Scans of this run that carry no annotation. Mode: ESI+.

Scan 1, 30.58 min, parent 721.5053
353.3389:32%
397.3390:32%
597.4425:87%
636.2628:94%
639.3504:81%
661.4760:75%
662.4455:35%
663.3515:90%
702.9100:50%
703.6931:100%

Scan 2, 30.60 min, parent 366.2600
88.1035:78%
279.2022:100%
282.1381:13%
299.1489:9%
306.1370:43%
307.1987:10%
308.0766:16%
331.3575:51%
348.1837:41%
349.3997:98%

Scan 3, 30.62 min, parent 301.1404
133.0591:8%
170.9303:10%
214.0978:17%
219.1504:17%
243.1662:18%
245.2304:68%
255.0997:19%
259.2440:25%
265.3257:9%
283.3408:100%

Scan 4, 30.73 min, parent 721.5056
352.2767:50%
597.5782:63%
636.3156:100%
637.2289:52%
639.2048:84%
653.1253:58%
661.1849:58%
663.4503:97%
702.9545:88%
703.7332:89%

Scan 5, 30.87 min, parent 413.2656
171.0614:5%
189.0452:4%
301.1253:100%
302.1578:6%
330.3432:6%
331.2599:6%
353.2819:6%
355.2428:6%
395.3191:11%
413.2631:81%

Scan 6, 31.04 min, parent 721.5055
351.3015:41%
595.5263:43%
597.5085:59%
636.2766:97%
636.9804:56%
639.1783:60%
661.5039:56%
663.6389:100%
702.9673:64%
703.6898:68%

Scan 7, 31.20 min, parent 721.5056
597.5283:84%
636.2728:67%
637.0888:33%
639.2347:100%
652.9482:50%
661.3195:99%
663.3685:98%
677.1174:32%
702.7918:42%
703.7093:55%

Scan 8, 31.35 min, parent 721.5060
397.3023:52%
597.5359:69%
636.3130:89%
639.2306:54%
653.2468:61%
661.5452:64%
663.4592:71%
702.7943:100%
703.6429:86%
704.6077:64%

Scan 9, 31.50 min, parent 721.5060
557.0120:27%
597.5222:68%
623.4127:26%
635.8322:41%
636.7647:70%
639.1135:100%
661.5468:58%
663.2910:77%
702.7089:59%
703.5938:97%

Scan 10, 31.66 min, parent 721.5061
597.5490:100%
636.2719:91%
637.0538:52%
639.1355:88%
647.5101:48%
653.1526:54%
661.2548:90%
663.4186:93%
702.6005:51%
703.6011:73%

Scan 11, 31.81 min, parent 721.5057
581.2316:34%
595.4908:29%
597.5994:72%
636.0402:100%
639.0578:91%
639.9880:49%
661.3015:82%
663.4353:56%
685.2513:35%
703.6923:61%

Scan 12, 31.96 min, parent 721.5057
597.5804:77%
636.3643:90%
639.1526:65%
640.0776:62%
653.2293:47%
654.0984:36%
661.5926:70%
663.6058:99%
703.5676:100%
704.5474:39%

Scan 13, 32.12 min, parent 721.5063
597.5563:65%
636.5084:99%
639.2888:73%
653.2698:51%
654.1032:29%
661.3876:67%
663.4673:72%
702.8983:32%
703.5467:100%
712.7427:36%

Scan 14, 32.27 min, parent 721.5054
397.3809:34%
595.3017:34%
597.5427:86%
636.3309:50%
637.2693:33%
639.2823:78%
661.5317:42%
702.8373:38%
703.7762:100%
704.6794:32%

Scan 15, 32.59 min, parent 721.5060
397.2876:45%
597.4583:100%
636.2220:77%
639.2491:98%
653.2687:77%
661.5004:92%
662.4258:35%
663.4878:46%
702.9530:37%
703.7324:47%

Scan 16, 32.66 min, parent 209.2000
139.1046:12%
149.0294:100%
151.1893:2%
153.1126:3%
167.0282:69%
191.1196:85%
191.9971:3%

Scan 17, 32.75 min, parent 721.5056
397.2437:52%
597.4991:100%
623.9608:35%
636.3680:77%
639.2377:79%
640.0691:45%
653.1698:57%
661.3962:65%
663.4506:69%
703.7094:71%

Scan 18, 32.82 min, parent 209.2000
139.1595:7%
148.9813:100%
166.1957:4%
166.9997:51%
167.9525:3%
182.1958:10%
190.9828:83%

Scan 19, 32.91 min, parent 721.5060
397.4077:44%
597.5670:94%
636.3068:74%
640.0218:28%
653.4707:30%
660.9174:30%
661.5495:76%
663.4699:37%
702.7103:59%
703.7277:100%

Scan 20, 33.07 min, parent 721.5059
571.8992:55%
597.3811:49%
636.2677:99%
637.1194:69%
639.1008:71%
640.0717:59%
661.1632:84%
663.1619:71%
702.7216:54%
703.6321:100%

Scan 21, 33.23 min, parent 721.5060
397.2318:47%
465.2885:28%
597.5979:54%
636.2486:100%
637.1396:44%
639.3754:64%
661.5654:65%
663.4326:43%
702.6340:37%
703.6084:56%

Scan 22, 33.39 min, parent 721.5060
597.5039:71%
636.2890:87%
637.0115:65%
638.8978:60%
640.1820:59%
653.9293:54%
661.0669:100%
661.8231:58%
663.3973:95%
703.6524:77%

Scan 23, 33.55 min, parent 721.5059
597.5800:79%
636.2129:94%
637.1528:54%
640.0976:35%
653.1715:44%
661.2648:50%
663.3994:76%
702.7858:36%
703.7018:100%
704.6127:36%

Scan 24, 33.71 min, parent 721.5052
397.2708:51%
595.3932:36%
597.4885:100%
635.7657:47%
636.4761:46%
639.7562:55%
654.0592:32%
661.2349:41%
663.3969:48%
703.6054:99%

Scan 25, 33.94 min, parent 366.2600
226.7360:24%
279.2127:97%
280.9892:18%
306.1211:49%
307.3442:47%
308.2632:34%
309.1862:23%
331.3141:59%
348.3372:39%
349.4164:100%

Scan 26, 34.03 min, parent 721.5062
397.4147:37%
597.6222:63%
636.5849:100%
638.9955:50%
639.7453:32%
653.2780:26%
661.3804:61%
663.4895:65%
702.7222:30%
703.7036:63%

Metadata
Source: Homo sapiens
Mass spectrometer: LTQ Velos ETD
Study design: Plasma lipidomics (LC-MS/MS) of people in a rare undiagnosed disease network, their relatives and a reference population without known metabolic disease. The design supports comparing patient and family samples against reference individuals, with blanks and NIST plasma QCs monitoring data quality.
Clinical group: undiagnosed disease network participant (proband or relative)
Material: blood plasma
Method: LC-MS/MS lipidomics positive mode
Data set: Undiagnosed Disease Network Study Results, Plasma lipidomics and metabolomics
